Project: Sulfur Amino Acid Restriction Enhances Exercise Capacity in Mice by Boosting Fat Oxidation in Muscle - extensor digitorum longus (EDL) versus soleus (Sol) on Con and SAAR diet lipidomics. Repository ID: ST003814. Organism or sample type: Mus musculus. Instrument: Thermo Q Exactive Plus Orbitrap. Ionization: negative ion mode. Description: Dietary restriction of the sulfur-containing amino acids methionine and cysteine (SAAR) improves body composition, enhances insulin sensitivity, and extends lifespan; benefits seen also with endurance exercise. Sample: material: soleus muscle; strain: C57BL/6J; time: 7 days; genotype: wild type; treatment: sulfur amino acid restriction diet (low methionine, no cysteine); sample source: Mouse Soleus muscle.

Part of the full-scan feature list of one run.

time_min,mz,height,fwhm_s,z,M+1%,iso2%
12.23,451.343,6.5e5,8,-,-,-
12.23,924.597,6.4e5,8,-,-,-
12.23,734.310,5.7e5,11,1,29,-
12.23,816.519,4.7e5,8,-,-,-
12.23,907.534,2.4e5,7,1,54,-
12.23,750.305,2.4e5,10,1,30,-
12.23,745.609,2.2e5,10,-,-,-
12.23,368.241,2.2e5,7,-,-,-
12.23,582.416,2.1e5,7,-,-,-
12.23,595.567,2.1e5,7,-,-,-
12.23,621.372,1.8e5,10,-,-,-
12.23,813.598,1.8e5,7,-,-,-
12.23,499.364,1.8e5,10,-,-,-
12.23,593.551,1.6e5,6,-,-,-
12.23,807.501,1.6e5,10,-,-,-
12.25,494.400,9.8e5,10,1,42,-
12.25,255.822,6.9e5,39,-,-,-
12.25,257.819,6.2e5,38,-,-,-
12.25,666.472,3.4e5,8,1,48,-
12.25,859.535,3.2e5,11,-,-,-
12.25,939.850,2.9e5,10,1,74,-
12.25,795.593,2.6e5,15,-,-,-
12.25,798.531,2.4e5,10,1,54,-
12.25,259.816,2.4e5,35,-,-,-
12.25,908.602,2.0e5,7,-,-,-
12.25,484.343,1.6e5,10,-,-,-
12.25,557.397,1.5e5,8,-,-,-
12.25,987.620,1.4e5,6,-,-,-
12.25,232.975,1.3e5,56,-,-,-
12.28,295.264,4.4e5,10,-,-,-
12.28,793.503,4.2e5,7,1,54,-
12.28,393.299,2.8e5,8,-,-,-
12.28,221.843,2.3e5,41,-,-,-
12.28,391.283,2.1e5,8,-,-,-
12.28,596.569,1.6e5,13,-,-,-
12.28,784.513,1.3e5,8,-,-,-
12.30,597.564,5.7e5,10,1,45,-
12.30,809.518,2.6e5,14,-,-,-
12.30,436.206,1.4e5,63,-,-,-
12.32,951.525,4.8e5,10,1,60,46
12.32,349.269,3.2e5,8,-,-,-
12.32,241.217,2.3e5,99,-,-,-
12.32,359.296,1.9e5,21,-,-,-
12.32,954.498,1.6e5,7,-,-,-
12.32,469.294,1.4e5,8,-,-,-
12.32,515.214,1.3e5,7,-,-,-
12.32,967.756,1.3e5,8,-,-,-
12.32,778.595,1.3e5,25,-,-,-
12.35,804.519,9.1e5,18,1,48,-
12.35,732.295,8.8e5,8,1,32,-
12.35,790.503,6.5e5,11,1,51,14
12.35,372.317,6.3e5,11,-,-,-
12.35,427.246,3.8e5,8,1,35,41
12.35,413.217,3.4e5,13,1,27,-
12.35,263.950,3.3e5,18,-,-,-
12.35,454.265,2.9e5,10,1,36,-
12.35,600.485,2.9e5,8,-,-,-
12.35,369.210,2.5e5,8,-,-,-
12.35,375.290,1.9e5,10,-,-,-
12.35,735.269,1.5e5,7,-,-,-
12.35,554.108,1.3e5,10,-,-,-
12.37,543.455,6.2e5,8,1,42,34
12.37,219.845,3.0e5,42,-,-,-
12.37,496.312,1.9e5,10,-,-,-
12.37,904.572,1.5e5,13,1,49,-
12.37,613.499,1.4e5,11,1,49,-
12.37,446.328,1.4e5,13,-,-,-
12.39,570.474,7.0e5,8,1,37,-
12.39,640.516,2.6e5,14,-,-,-
12.39,479.447,2.1e5,21,1,40,-
12.39,639.262,2.0e5,8,1,55,51
12.39,666.281,1.4e5,8,-,-,-
12.39,589.482,1.3e5,11,-,-,-
12.42,773.534,7.4e5,11,1,44,15
12.42,484.306,6.4e5,10,1,27,-
12.42,577.520,6.1e5,17,1,43,-
12.42,383.317,5.5e5,18,1,28,-
12.42,842.535,2.2e5,10,1,57,-
12.44,832.513,5.3e5,13,1,48,-
12.44,810.528,4.4e5,11,1,52,-
12.44,422.320,2.9e5,10,1,30,32
12.46,446.364,8.5e5,8,1,33,-
12.46,896.567,7.2e5,10,1,57,21
12.46,924.598,5.3e5,11,1,49,-
12.46,884.540,4.3e5,11,-,-,-
12.46,707.512,3.3e5,18,1,48,-
12.46,772.522,2.6e5,17,-,-,-
12.46,523.510,1.8e5,11,1,43,-
12.46,464.294,1.6e5,8,-,-,-
12.46,670.615,1.4e5,8,-,-,-
12.49,605.377,3.0e5,10,1,43,-
12.49,820.515,3.0e5,15,1,53,-
12.49,337.236,1.6e5,53,-,-,-
12.49,871.534,1.3e5,10,1,70,-
12.51,806.534,5.6e5,21,1,47,13
12.51,816.519,5.2e5,10,1,52,-
12.51,417.301,4.5e5,8,1,28,-
12.51,655.422,2.9e5,10,1,40,-
12.51,930.586,2.3e5,10,1,61,-
12.51,709.433,1.7e5,10,1,46,-
12.51,997.582,1.6e5,8,1,54,-
12.53,835.535,9.0e5,15,-,-,-
12.53,771.518,5.3e5,15,-,-,-
12.53,830.534,4.4e5,13,1,46,-
12.53,880.572,1.5e5,15,1,64,-
12.53,882.529,1.4e5,17,-,-,-
12.58,365.343,5.9e5,11,1,25,-
12.58,551.504,4.0e5,11,1,42,-
12.58,721.647,3.2e5,14,1,54,-
12.58,575.236,2.3e5,8,1,49,-
12.58,940.548,1.8e5,14,1,70,84
12.58,430.332,1.7e5,7,-,-,-
12.61,721.503,8.7e5,10,1,40,12
12.61,411.348,4.0e5,13,1,30,-
12.61,800.522,3.0e5,8,1,49,-
12.61,724.621,3.0e5,13,1,39,-
12.61,844.534,2.2e5,11,1,54,79
12.61,780.594,2.2e5,15,-,-,-
12.61,697.603,1.9e5,14,-,-,-
12.61,549.379,1.9e5,10,-,-,-
12.61,738.486,1.3e5,11,1,41,-
12.61,459.188,1.3e5,8,-,-,-
12.61,364.322,1.3e5,8,-,-,-
12.63,434.309,9.9e5,10,1,30,-
12.63,379.283,5.5e5,10,1,23,-
12.63,858.529,2.7e5,13,-,-,-
12.63,635.563,2.4e5,24,1,52,-
12.63,794.498,2.2e5,10,-,-,-
12.63,414.302,1.7e5,8,-,-,-
12.65,734.311,9.1e5,10,1,33,-
12.65,951.576,6.1e5,10,1,60,46
12.65,750.305,3.9e5,8,1,33,-
12.65,978.595,3.2e5,10,1,62,-
12.65,975.620,3.2e5,10,1,66,-
12.65,375.291,2.4e5,10,-,-,-
12.65,335.296,1.7e5,11,-,-,-
12.65,737.285,1.6e5,8,-,-,-
12.65,829.569,1.4e5,10,-,-,-
12.65,658.278,1.4e5,10,-,-,-
12.65,648.249,1.4e5,7,-,-,-
12.68,521.494,9.4e5,10,1,39,-
12.68,717.571,9.3e5,15,-,-,-
12.68,607.567,3.8e5,15,1,41,-
12.68,537.416,2.3e5,8,1,35,-
12.68,675.268,1.5e5,8,-,-,-
12.68,670.563,1.5e5,13,-,-,-
12.68,433.311,1.5e5,13,-,-,-
12.68,710.266,1.4e5,8,-,-,-
12.70,397.332,1.2e6,21,1,29,-
12.70,665.573,2.8e5,24,1,56,-
12.70,842.580,1.9e5,15,-,-,-
12.72,504.348,7.6e5,11,1,43,8
12.72,788.522,3.6e5,4,1,57,-
12.72,437.400,2.4e5,36,1,30,-
12.72,888.577,1.4e5,8,-,-,-
12.72,463.380,1.4e5,22,-,-,-
12.75,774.507,5.2e5,10,1,59,17
12.75,911.523,2.0e5,6,-,-,-
12.75,251.165,1.3e5,14,-,-,-
12.77,829.521,8.3e5,8,-,-,-
12.77,549.416,6.1e5,10,1,39,-
12.77,924.597,3.7e5,10,1,62,-
12.77,612.412,2.1e5,10,-,-,-
12.77,908.360,1.9e5,10,-,-,-
12.77,805.477,1.9e5,8,-,-,-
12.77,732.590,1.8e5,17,1,57,-
12.77,705.571,1.4e5,18,-,-,-
12.77,500.337,1.2e5,7,-,-,-
12.79,786.530,1.2e6,11,1,54,-
12.79,637.578,3.4e5,35,1,43,-
12.79,418.296,2.5e5,10,-,-,-
12.79,910.358,2.1e5,8,1,41,42
12.79,425.400,1.8e5,25,-,-,-
12.79,730.619,1.8e5,18,-,-,-
12.79,439.416,1.6e5,36,1,38,-
12.82,732.295,3.9e5,10,1,30,-
12.82,425.364,3.6e5,11,1,29,-
12.82,644.242,3.5e5,10,-,-,-
12.82,254.249,3.1e5,8,-,-,-
12.82,965.760,2.0e5,25,1,71,-
12.82,850.538,1.5e5,8,1,52,-
12.82,595.494,1.4e5,14,-,-,-
12.84,353.343,8.6e5,56,1,29,-
12.84,683.511,5.2e5,15,1,42,-
12.84,282.252,2.9e5,99,-,-,-
12.84,991.552,2.7e5,10,1,61,-
12.84,323.296,1.7e5,13,-,-,-
12.84,943.553,1.6e5,11,-,-,-
12.84,792.584,1.5e5,8,1,59,-
12.84,309.101,1.4e5,26,-,-,-
12.86,908.601,2.1e5,15,-,-,-
12.86,816.519,2.0e5,11,1,50,-
12.86,213.150,1.8e5,57,-,-,-
12.86,523.473,1.7e5,18,-,-,-
12.86,435.327,1.5e5,28,-,-,-
12.86,375.327,1.3e5,42,-,-,-
12.89,967.553,4.7e5,13,1,83,30
12.89,765.610,3.9e5,36,-,-,-
12.89,471.442,3.1e5,10,1,33,-
12.89,758.477,2.8e5,13,-,-,-
12.89,862.594,1.7e5,20,-,-,-
12.89,563.505,1.7e5,10,-,-,-
12.89,857.593,1.4e5,22,1,66,-
12.89,894.503,1.4e5,11,-,-,-
12.89,509.457,1.3e5,14,-,-,-
12.91,839.619,9.7e5,28,1,59,26
12.91,379.358,5.2e5,11,1,25,-
12.91,870.548,3.8e5,17,1,45,-
12.91,634.296,2.2e5,8,-,-,-
12.91,486.359,1.8e5,10,-,-,-
12.91,814.601,1.6e5,20,-,-,-
12.91,667.516,1.6e5,28,1,41,-
12.91,800.523,1.4e5,10,1,69,-
12.91,791.637,1.2e5,29,-,-,-
12.93,812.501,6.8e5,11,1,52,36
12.93,794.535,2.8e5,13,1,37,-
12.93,617.553,2.2e5,10,-,-,-
12.93,649.579,1.5e5,28,-,-,-
12.93,894.547,1.3e5,8,-,-,-
12.93,664.292,1.3e5,7,-,-,-
12.95,565.520,2.6e5,18,1,47,-
12.95,764.501,2.3e5,13,-,-,-
12.95,924.552,1.4e5,11,-,-,-
12.95,467.410,1.2e5,10,-,-,-
12.98,550.334,5.4e5,10,1,37,-
12.98,652.287,3.6e5,10,1,31,-
12.98,658.277,2.3e5,10,-,-,-
12.98,790.632,2.1e5,50,-,-,-
12.98,675.268,1.6e5,7,-,-,-
12.98,714.506,1.3e5,18,-,-,-
12.98,753.451,1.3e5,7,-,-,-
13.00,779.295,3.2e5,14,1,33,-
13.00,687.522,2.8e5,7,-,-,-
13.00,686.569,1.4e5,22,-,-,-
13.00,938.512,1.3e5,6,-,-,-
13.02,856.511,7.1e5,8,1,55,14
13.02,709.527,6.9e5,14,1,45,-
13.02,411.348,4.2e5,11,1,31,-
13.02,651.594,2.4e5,13,1,48,-
13.05,535.509,6.1e5,14,1,38,-
13.05,874.560,3.2e5,11,1,45,-
13.05,737.285,2.7e5,10,-,-,-
13.05,328.286,2.3e5,8,-,-,-
13.05,710.267,1.8e5,7,-,-,-
13.07,537.380,1.1e6,10,1,30,-
13.07,912.568,9.5e5,11,-,-,-
13.07,430.332,8.7e5,10,1,37,-
13.07,947.911,1.5e5,10,-,-,-
13.07,633.582,1.4e5,7,-,-,-
13.07,719.619,1.4e5,21,-,-,-
13.07,725.427,1.3e5,7,-,-,-
13.09,461.364,1.0e6,12,1,30,-
13.09,776.545,7.2e5,14,1,40,11
13.09,745.609,5.7e5,18,-,-,-
13.09,685.396,2.6e5,17,-,-,-
13.09,621.583,2.4e5,10,-,-,-
13.09,866.589,2.2e5,6,-,-,-
13.09,902.553,1.9e5,12,1,83,-
13.09,831.558,1.6e5,58,-,-,-
13.09,975.817,1.4e5,7,-,-,-
13.12,709.647,1.2e6,8,1,45,15
13.12,687.542,1.1e6,12,1,50,16
13.12,521.384,8.8e5,10,1,36,-
13.12,777.631,5.5e5,10,1,50,18
13.12,510.395,5.1e5,10,1,43,-
13.12,747.567,4.5e5,6,1,42,-
13.12,732.294,3.7e5,7,1,46,-
13.12,751.577,2.8e5,58,-,-,-
13.12,623.562,2.7e5,14,1,48,-
13.12,663.636,2.5e5,7,-,-,-
13.12,282.280,2.1e5,15,-,-,-
13.12,803.652,2.0e5,12,-,-,-
13.12,671.416,1.6e5,11,-,-,-
13.12,426.059,1.6e5,10,-,-,-
13.12,693.529,1.6e5,26,-,-,-
13.12,720.295,1.5e5,10,-,-,-
13.12,796.595,1.4e5,32,-,-,-
13.12,347.153,1.4e5,10,-,-,-
13.14,737.538,9.4e5,11,1,37,39
13.14,918.587,3.7e5,11,1,54,-
13.14,839.519,3.2e5,15,-,-,-
13.14,605.551,3.1e5,31,1,45,-
13.14,762.262,2.8e5,11,1,40,-
13.14,424.062,2.8e5,10,-,-,-
13.14,600.331,2.5e5,6,-,-,-
13.14,487.261,2.2e5,7,-,-,-
13.14,739.407,2.0e5,8,1,57,-
13.14,653.573,1.6e5,11,-,-,-
13.14,647.598,1.5e5,19,-,-,-
13.16,655.421,8.0e5,10,1,40,-
13.16,826.537,6.9e5,11,1,79,-
13.16,686.478,4.6e5,15,1,49,-
13.16,808.490,4.6e5,10,1,45,-
13.16,794.534,3.6e5,11,1,46,-
13.16,311.464,2.6e5,6,-,-,-
13.16,866.572,2.6e5,7,-,-,-
13.16,861.761,2.3e5,10,-,-,-
13.16,797.535,2.1e5,11,1,65,-
13.16,648.249,2.1e5,12,-,-,-
13.16,908.519,1.5e5,7,-,-,-
13.19,975.943,1.1e6,8,1,63,20
13.19,944.563,8.9e5,15,1,71,-
13.19,639.443,6.3e5,11,-,-,-
13.19,519.478,5.6e5,10,1,41,-
13.19,817.569,4.6e5,21,-,-,-
13.19,808.550,4.3e5,10,1,57,-
13.19,939.849,3.9e5,14,1,70,-
13.19,787.620,3.7e5,12,1,56,-
13.19,981.767,3.7e5,11,1,49,-
13.19,588.478,3.5e5,10,1,60,-
13.19,551.540,3.3e5,15,1,43,-
13.19,840.517,2.8e5,14,1,38,-
13.19,284.259,2.7e5,10,-,-,-
13.19,663.593,2.4e5,28,1,43,-
13.19,865.533,2.4e5,12,-,-,-
13.19,612.272,2.3e5,6,-,-,-
13.19,771.625,2.1e5,26,1,68,-
13.19,808.633,2.1e5,10,-,-,-
13.19,439.358,2.0e5,15,-,-,-
13.19,488.256,2.0e5,8,-,-,-
13.19,745.964,1.8e5,8,1,48,-
13.21,924.573,8.3e5,8,1,53,19
13.21,750.305,7.4e5,11,1,35,-
13.21,838.516,5.9e5,14,-,-,-
13.21,967.879,5.3e5,12,1,63,-
13.21,775.617,3.7e5,14,-,-,-
13.21,991.937,3.1e5,10,1,80,-
13.21,773.640,2.8e5,25,-,-,-
13.21,801.637,2.8e5,10,-,-,-
13.21,807.631,2.4e5,14,-,-,-
13.21,743.996,2.0e5,8,-,-,-
13.21,842.602,1.9e5,10,-,-,-
13.21,567.535,1.8e5,10,-,-,-
13.21,718.981,1.5e5,8,-,-,-
13.21,977.795,1.4e5,22,-,-,-
13.21,675.269,1.3e5,6,-,-,-
13.23,654.303,3.8e5,10,-,-,-
13.23,684.613,3.7e5,11,-,-,-
13.23,645.580,2.3e5,7,-,-,-
13.23,540.276,2.3e5,8,-,-,-
13.23,747.263,2.2e5,10,-,-,-
13.23,407.283,2.2e5,8,-,-,-
13.23,865.670,1.6e5,11,-,-,-
13.23,904.568,1.4e5,15,-,-,-
13.23,595.567,1.2e5,8,-,-,-
13.23,288.995,1.2e5,29,-,-,-
13.26,949.765,3.0e5,14,1,74,-
13.26,745.289,2.1e5,11,-,-,-
13.26,710.478,1.9e5,8,-,-,-
13.26,720.210,1.8e5,12,-,-,-
13.26,389.308,1.4e5,8,-,-,-
13.26,816.654,1.3e5,21,-,-,-
13.28,860.544,1.1e6,11,1,66,-
13.28,479.374,7.2e5,10,1,28,-
13.28,690.507,5.4e5,10,1,37,-
13.28,683.607,5.1e5,11,1,55,-
13.28,549.416,4.8e5,10,1,36,-
13.28,750.532,4.6e5,17,1,50,-
13.28,367.321,4.4e5,8,1,30,-
13.28,841.599,2.8e5,10,-,-,-
13.28,765.222,2.5e5,8,-,-,-
13.28,665.500,1.5e5,26,-,-,-
13.28,772.491,1.5e5,6,-,-,-
13.30,740.500,7.5e5,8,1,42,36
13.30,790.514,3.0e5,12,1,54,-
13.30,767.519,2.6e5,8,-,-,-
13.30,774.572,2.1e5,10,-,-,-
13.30,763.883,1.8e5,8,-,-,-
13.30,900.572,1.7e5,15,-,-,-
13.30,899.565,1.6e5,7,-,-,-
13.30,787.504,1.6e5,17,-,-,-
13.32,493.263,7.1e5,8,1,31,-
13.32,812.544,5.8e5,12,1,54,-
13.32,896.563,4.6e5,15,1,53,-
13.32,425.364,3.8e5,11,-,-,-
13.32,519.348,3.4e5,10,1,50,-
13.32,611.411,3.2e5,14,1,62,-
13.32,643.556,2.6e5,10,1,47,-
13.32,579.336,2.1e5,10,1,39,-
13.32,800.545,1.9e5,22,1,73,-
13.32,659.513,1.6e5,10,-,-,-
13.32,512.374,1.3e5,6,-,-,-
13.35,547.509,4.8e5,12,1,34,-
13.35,892.606,3.9e5,6,1,65,-
13.35,670.574,2.1e5,8,-,-,-
13.35,932.561,2.1e5,10,-,-,-
13.35,531.405,1.5e5,14,-,-,-
13.35,649.253,1.3e5,12,-,-,-
13.37,667.600,5.7e5,12,1,47,-
13.37,920.561,4.0e5,8,1,54,-
13.37,924.596,3.9e5,7,1,57,-
13.37,842.496,3.8e5,8,1,51,-
13.37,521.494,3.0e5,17,-,-,-
13.37,824.545,2.4e5,15,1,39,-
13.37,609.438,2.2e5,8,-,-,-
13.37,685.526,1.4e5,11,-,-,-
13.39,619.567,1.1e6,15,1,42,-
13.39,968.578,8.2e5,14,1,62,-
13.39,858.565,6.3e5,10,-,-,-
13.39,870.565,1.8e5,11,1,58,-
